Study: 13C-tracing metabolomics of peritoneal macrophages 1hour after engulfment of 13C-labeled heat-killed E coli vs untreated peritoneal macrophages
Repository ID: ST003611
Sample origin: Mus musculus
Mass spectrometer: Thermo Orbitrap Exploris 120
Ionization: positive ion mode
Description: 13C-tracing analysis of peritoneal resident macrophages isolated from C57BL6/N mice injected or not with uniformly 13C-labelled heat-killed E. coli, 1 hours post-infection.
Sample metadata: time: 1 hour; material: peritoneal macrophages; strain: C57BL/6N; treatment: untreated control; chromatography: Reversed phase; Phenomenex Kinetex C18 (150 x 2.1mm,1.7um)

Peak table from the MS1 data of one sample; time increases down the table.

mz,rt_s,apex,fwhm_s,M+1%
210.112,39,2.3e5,1,-
262.165,39,2.3e5,1,-
198.087,39,2.2e5,1,-
137.046,39,2.1e5,1,-
247.129,39,1.9e5,1,-
195.123,39,1.9e5,2,-
212.043,39,1.8e5,5,-
122.097,39,1.7e5,1,-
231.170,39,1.7e5,2,-
165.055,39,1.7e5,1,-
120.081,39,1.5e5,1,-
72.081,39,1.4e5,1,-
233.113,39,1.4e5,1,-
170.081,39,1.4e5,1,-
88.112,39,1.4e5,1,-
338.182,39,1.3e5,1,-
158.096,39,1.3e5,2,-
94.065,39,1.3e5,1,-
357.214,39,1.3e5,1,-
130.086,39,1.3e5,2,-
368.029,39,1.2e5,1,-
276.180,39,1.2e5,1,-
293.087,39,1.1e5,2,-
100.989,39,1.0e5,5,-
237.123,39,9.7e4,1,-
243.026,39,8.6e4,4,-
296.047,39,8.3e4,1,-
295.165,39,8.0e4,1,-
101.060,39,7.3e4,2,-
385.346,39,6.8e4,65,-
338.065,39,6.7e4,6,-
261.131,39,7.2e5,2,-
140.011,39,2.0e5,5,-
276.101,39,1.5e5,1,-
239.149,39,1.4e5,2,-
216.116,39,1.2e5,1,-
224.948,39,1.0e5,2,-
148.043,39,9.1e4,1,-
84.045,39,2.4e5,14,-
116.995,39,1.1e5,5,-
114.055,39,6.0e4,6,-
279.093,39,5.7e4,24,-
317.056,40,2.2e5,6,-
130.159,40,1.2e5,6,-
305.157,40,6.9e4,3,-
339.038,40,6.8e4,4,-
74.060,40,1.7e5,7,-
389.973,40,8.9e4,8,-
337.062,40,5.5e5,7,-
554.998,40,8.4e4,5,-
283.175,40,5.9e4,3,-
100.076,41,2.8e5,15,-
355.011,41,1.3e5,5,-
174.957,41,1.1e5,6,-
275.935,41,8.4e4,6,-
83.060,41,1.1e5,9,-
359.044,41,8.1e4,7,-
269.138,41,7.1e4,68,-
175.511,41,6.0e4,4,-
73.275,41,5.8e4,4,-
331.054,41,5.2e5,6,-
443.986,41,2.4e5,5,9
350.015,41,1.9e5,5,-
435.039,41,1.4e5,5,-
293.087,41,1.3e5,2,-
177.958,41,1.2e5,8,-
560.079,41,1.0e5,6,-
353.036,41,9.5e4,7,-
351.013,41,9.3e4,7,-
88.076,41,6.5e4,17,-
357.008,42,7.6e4,5,-
372.545,42,7.1e4,5,-
383.965,42,5.7e4,6,-
295.102,42,3.0e5,10,-
187.000,42,2.3e5,8,-
195.968,42,2.2e5,8,-
218.984,42,2.2e5,6,-
235.092,42,1.6e5,9,-
381.986,42,1.3e5,7,-
203.007,42,8.2e4,6,-
367.991,42,4.1e5,8,-
349.018,42,2.0e5,8,-
465.968,42,1.8e5,5,-
236.957,42,1.2e5,8,-
608.089,42,1.1e5,8,23
457.021,42,1.0e5,7,-
316.077,42,7.4e4,7,-
302.019,42,6.4e4,8,-
332.057,42,6.5e4,5,-
81.521,43,5.1e5,2,-
174.012,43,9.4e4,8,-
448.291,43,7.2e4,6,-
73.275,43,6.4e4,2,-
208.982,43,1.2e5,9,18
189.087,43,2.6e5,6,-
294.096,43,1.6e5,8,-
160.060,43,1.3e5,8,-
119.001,43,8.2e4,5,-
347.012,43,1.3e5,8,26
344.014,43,1.0e5,8,-
